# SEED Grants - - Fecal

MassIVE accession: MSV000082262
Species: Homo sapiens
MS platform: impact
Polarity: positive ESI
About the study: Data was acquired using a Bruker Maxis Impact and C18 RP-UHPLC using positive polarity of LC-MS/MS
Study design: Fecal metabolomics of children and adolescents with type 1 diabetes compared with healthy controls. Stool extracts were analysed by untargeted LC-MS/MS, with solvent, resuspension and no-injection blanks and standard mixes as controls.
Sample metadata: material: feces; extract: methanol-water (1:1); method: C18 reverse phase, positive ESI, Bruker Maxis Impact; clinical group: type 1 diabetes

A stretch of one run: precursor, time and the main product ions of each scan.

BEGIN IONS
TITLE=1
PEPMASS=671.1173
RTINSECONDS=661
226.954 4
648.120 93
648.454 100
648.788 63
649.122 28
649.458 11
END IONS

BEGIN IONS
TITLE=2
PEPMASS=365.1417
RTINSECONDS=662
90.977 82
158.967 70
226.955 22
243.105 4
365.143 100
END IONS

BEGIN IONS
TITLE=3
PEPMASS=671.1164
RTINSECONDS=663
226.956 4
265.968 4
648.119 88
648.454 100
648.788 69
649.122 33
649.457 13
667.463 6
667.800 10
668.134 6
END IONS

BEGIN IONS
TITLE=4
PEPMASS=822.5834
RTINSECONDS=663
90.977 3
158.968 4
216.930 3
218.924 1
226.956 7
265.966 3
412.862 1
447.303 1
467.332 2
764.206 7
764.537 10
764.872 8
765.208 5
785.556 3
786.067 2
798.543 2
802.044 2
802.295 4
802.557 4
802.797 4
803.049 2
819.228 1
819.562 2
820.170 2
820.544 1
820.806 2
821.054 1
822.584 100
END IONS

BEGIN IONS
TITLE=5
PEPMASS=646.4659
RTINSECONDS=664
226.954 7
331.211 8
337.109 100
371.248 7
380.251 7
389.257 16
409.271 11
409.779 8
438.797 8
447.298 15
467.316 10
467.819 9
496.337 11
496.847 9
505.340 17
525.865 8
563.389 10
621.425 14
END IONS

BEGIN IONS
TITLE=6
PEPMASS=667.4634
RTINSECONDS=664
226.955 10
648.119 100
648.453 92
648.788 54
649.122 22
665.576 5
667.465 32
END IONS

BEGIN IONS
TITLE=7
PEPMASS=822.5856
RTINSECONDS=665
90.979 2
158.967 3
216.926 3
226.956 7
243.948 2
265.966 4
294.936 1
362.930 1
438.289 2
496.347 1
525.364 1
583.406 1
648.454 2
764.206 6
764.543 6
764.871 7
765.204 2
785.550 2
786.070 4
787.799 1
791.539 1
798.562 2
802.043 3
802.297 4
802.544 3
802.801 2
803.054 1
803.301 1
820.575 2
820.896 1
821.052 1
822.583 100
END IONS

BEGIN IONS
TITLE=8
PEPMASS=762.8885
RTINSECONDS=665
216.927 35
226.957 100
313.205 13
352.904 19
380.254 17
380.753 13
389.258 16
409.279 23
420.892 16
438.295 26
438.801 13
447.298 17
467.316 20
467.828 15
496.338 22
496.841 17
505.344 12
525.358 22
525.862 13
554.379 13
743.508 29
743.757 34
744.008 31
744.266 16
759.209 14
759.527 26
760.181 19
END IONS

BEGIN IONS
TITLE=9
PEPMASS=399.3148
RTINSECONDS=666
86.001 3
129.990 11
161.135 3
265.970 2
396.462 4
397.300 4
397.467 3
399.315 100
END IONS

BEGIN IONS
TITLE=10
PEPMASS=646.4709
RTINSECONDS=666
226.955 9
313.202 7
337.110 100
380.252 11
389.255 11
409.277 10
438.296 8
447.298 11
467.314 11
467.821 7
496.341 8
505.339 10
563.384 12
621.425 14
643.104 8
643.439 7
END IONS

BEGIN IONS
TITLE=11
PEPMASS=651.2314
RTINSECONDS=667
337.110 7
648.119 87
648.454 100
648.788 67
649.122 30
649.456 10
END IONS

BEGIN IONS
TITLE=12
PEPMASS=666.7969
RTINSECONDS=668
129.990 6
158.966 6
226.955 19
265.966 6
648.118 100
648.453 88
648.789 42
649.118 23
663.210 13
663.466 24
663.709 10
663.951 6
664.479 14
664.613 6
666.793 68
END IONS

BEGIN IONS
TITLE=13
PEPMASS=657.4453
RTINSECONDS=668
90.978 5
117.092 7
158.967 14
226.956 11
268.312 5
313.206 6
317.183 7
371.244 5
380.262 7
389.257 6
409.277 7
409.776 5
429.293 6
447.302 9
448.305 5
467.320 5
496.327 6
505.345 7
563.382 9
621.428 6
642.129 6
654.457 5
657.455 100
END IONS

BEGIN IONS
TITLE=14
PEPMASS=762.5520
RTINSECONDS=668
158.967 27
216.927 62
226.956 100
352.905 34
362.931 23
380.256 21
409.273 33
409.774 19
420.890 29
438.293 31
438.802 21
447.298 24
467.823 19
496.338 22
525.362 18
554.889 25
612.424 18
737.520 29
743.505 35
743.764 32
744.007 36
744.265 23
758.863 40
759.017 20
760.195 17
760.535 31
760.866 17
END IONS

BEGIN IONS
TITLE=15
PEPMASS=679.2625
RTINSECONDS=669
226.955 6
337.109 49
338.113 14
365.141 100
366.145 25
677.487 4
END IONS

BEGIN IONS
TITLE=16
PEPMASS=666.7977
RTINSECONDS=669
120.987 5
129.986 4
158.966 9
216.925 4
226.954 23
265.966 3
351.232 4
362.934 4
438.293 5
447.303 6
648.118 68
648.452 85
648.787 42
649.121 14
663.210 19
663.471 39
663.714 12
664.207 6
664.474 20
664.575 4
664.611 9
666.793 100
END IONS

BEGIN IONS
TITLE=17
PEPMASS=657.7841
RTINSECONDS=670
117.095 4
129.988 4
158.967 5
175.131 4
186.125 4
216.924 6
226.956 18
268.307 6
313.207 4
317.181 4
338.120 5
342.207 4
351.230 5
371.246 6
380.255 6
389.256 12
409.271 9
438.293 7
447.300 8
467.313 8
467.814 5
496.337 4
496.843 5
505.346 7
563.389 4
583.411 4
621.430 5
642.120 4
642.450 4
654.580 4
655.451 4
657.785 100
END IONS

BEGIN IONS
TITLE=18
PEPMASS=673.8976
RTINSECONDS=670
129.989 6
158.967 10
197.980 4
226.954 16
265.966 15
337.109 11
365.141 27
648.119 93
648.453 100
648.788 53
649.121 21
649.455 9
672.122 5
END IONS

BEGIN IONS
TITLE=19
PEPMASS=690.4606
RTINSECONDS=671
158.964 7
216.927 7
226.956 18
265.967 4
648.118 5
666.797 8
667.127 11
667.465 73
667.800 100
668.135 62
668.468 28
668.801 12
674.209 5
END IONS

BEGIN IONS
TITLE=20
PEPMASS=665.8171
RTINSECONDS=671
90.980 10
158.967 21
226.956 34
265.968 12
389.254 7
438.292 10
447.301 14
496.340 7
496.833 7
621.425 7
648.114 33
648.450 30
648.784 15
662.576 7
662.958 33
663.207 46
663.466 100
663.601 7
663.707 33
663.959 8
END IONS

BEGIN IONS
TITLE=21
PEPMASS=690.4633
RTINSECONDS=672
158.967 5
216.926 7
226.954 12
666.790 8
667.133 6
667.466 100
667.800 99
668.134 67
668.467 28
668.801 13
669.139 4
END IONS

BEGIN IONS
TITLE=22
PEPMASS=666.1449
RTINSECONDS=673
158.967 14
226.956 31
265.966 8
380.254 8
409.273 8
496.334 7
505.354 7
621.429 11
648.115 26
648.454 14
648.793 10
662.957 31
663.207 44
663.464 100
663.706 32
663.959 9
664.477 25
664.613 18
END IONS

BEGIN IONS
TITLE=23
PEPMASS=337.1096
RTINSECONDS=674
135.005 3
335.191 11
337.109 100
END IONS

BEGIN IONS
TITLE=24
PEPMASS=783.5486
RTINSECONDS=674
226.955 13
764.202 84
764.538 100
764.873 60
765.207 31
765.538 9
765.775 5
780.033 11
780.287 18
780.530 14
780.780 10
781.035 7
783.553 92
END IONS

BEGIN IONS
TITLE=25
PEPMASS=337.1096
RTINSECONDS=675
135.006 3
335.187 14
337.110 100
END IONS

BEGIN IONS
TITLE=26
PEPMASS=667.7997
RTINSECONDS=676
226.956 1
667.800 100
END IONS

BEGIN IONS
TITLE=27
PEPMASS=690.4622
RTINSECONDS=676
667.466 94
667.800 100
668.134 69
668.471 39
668.802 13
669.135 5
END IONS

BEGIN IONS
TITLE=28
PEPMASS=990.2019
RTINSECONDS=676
90.976 1
158.967 3
226.956 8
294.945 1
362.934 2
379.921 1
430.917 2
447.906 3
498.912 2
505.341 1
583.882 1
624.834 1
760.813 1
853.600 1
990.204 100
END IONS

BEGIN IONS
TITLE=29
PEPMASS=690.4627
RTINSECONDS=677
667.465 89
667.799 100
668.133 62
668.468 32
668.801 13
669.135 4
END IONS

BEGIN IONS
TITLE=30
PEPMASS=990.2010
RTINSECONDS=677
158.966 2
226.954 7
265.969 1
337.107 2
362.936 1
447.908 1
515.902 1
624.842 1
737.522 1
961.201 1
988.681 2
990.203 100
END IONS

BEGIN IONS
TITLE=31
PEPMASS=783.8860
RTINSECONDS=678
158.965 3
226.955 9
265.963 4
379.923 2
667.798 4
764.204 38
764.537 39
764.788 2
764.873 29
765.206 12
765.530 5
765.877 3
769.030 3
769.277 4
769.524 2
769.771 2
780.035 2
780.286 7
780.536 10
780.783 6
781.035 4
783.885 100
END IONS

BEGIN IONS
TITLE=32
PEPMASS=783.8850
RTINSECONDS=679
90.977 2
226.955 7
265.963 2
764.203 29
764.473 3
764.536 41
764.872 22
765.205 11
765.535 4
769.035 2
769.271 2
769.527 3
769.776 2
780.034 4
780.284 7
780.535 12
780.780 8
781.042 4
783.884 100
END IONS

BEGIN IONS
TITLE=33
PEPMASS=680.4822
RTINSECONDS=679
90.977 5
158.967 4
226.954 9
270.981 4
337.109 70
338.112 10
365.141 100
366.144 18
389.257 6
447.300 7
467.315 6
505.338 5
563.384 5
677.132 14
677.464 10
END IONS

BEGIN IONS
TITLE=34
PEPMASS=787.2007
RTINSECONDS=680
226.954 6
764.202 19
764.537 21
764.870 15
765.206 9
783.551 61
783.884 100
784.219 79
784.555 41
784.886 15
785.223 5
END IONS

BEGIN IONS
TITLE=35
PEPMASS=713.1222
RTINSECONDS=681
158.965 8
226.954 15
265.966 5
667.464 84
667.798 100
668.133 62
668.466 36
668.804 12
686.811 10
687.146 20
687.479 9
699.736 5
710.484 30
710.736 49
710.818 38
710.877 8
710.992 31
711.152 50
711.242 23
711.489 45
END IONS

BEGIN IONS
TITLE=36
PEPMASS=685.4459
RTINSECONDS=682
667.465 68
667.799 66
668.135 26
668.470 9
685.445 100
END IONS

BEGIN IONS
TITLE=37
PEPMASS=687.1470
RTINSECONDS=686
226.954 4
667.464 72
667.797 71
668.132 35
668.469 18
668.797 4
685.445 11
687.145 100
END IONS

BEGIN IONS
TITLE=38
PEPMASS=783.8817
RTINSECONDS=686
158.967 1
226.956 2
243.947 1
265.964 1
362.928 1
467.314 1
496.838 1
667.798 1
764.202 5
764.533 6
764.872 2
765.206 2
769.019 1
769.272 1
769.524 2
769.783 1
770.013 1
780.026 1
780.275 3
780.532 4
780.781 2
781.034 2
781.285 1
781.537 1
781.890 1
782.045 1
782.310 1
783.883 100
END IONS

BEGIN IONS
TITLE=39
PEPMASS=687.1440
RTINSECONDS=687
226.954 2
667.464 39
667.798 39
668.132 23
668.468 9
668.806 4
669.139 2
685.442 5
687.146 100
END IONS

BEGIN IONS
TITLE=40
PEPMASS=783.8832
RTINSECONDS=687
158.964 1
226.955 3
243.944 1
265.968 1
438.296 1
467.314 1
496.334 1
764.204 3
764.536 4
764.869 3
765.203 1
765.535 1
769.026 1
769.276 1
769.524 1
769.773 1
770.036 1
780.033 2
780.135 1
780.210 1
780.282 2
780.527 4
780.788 3
781.028 1
781.540 1
782.035 1
783.884 100
END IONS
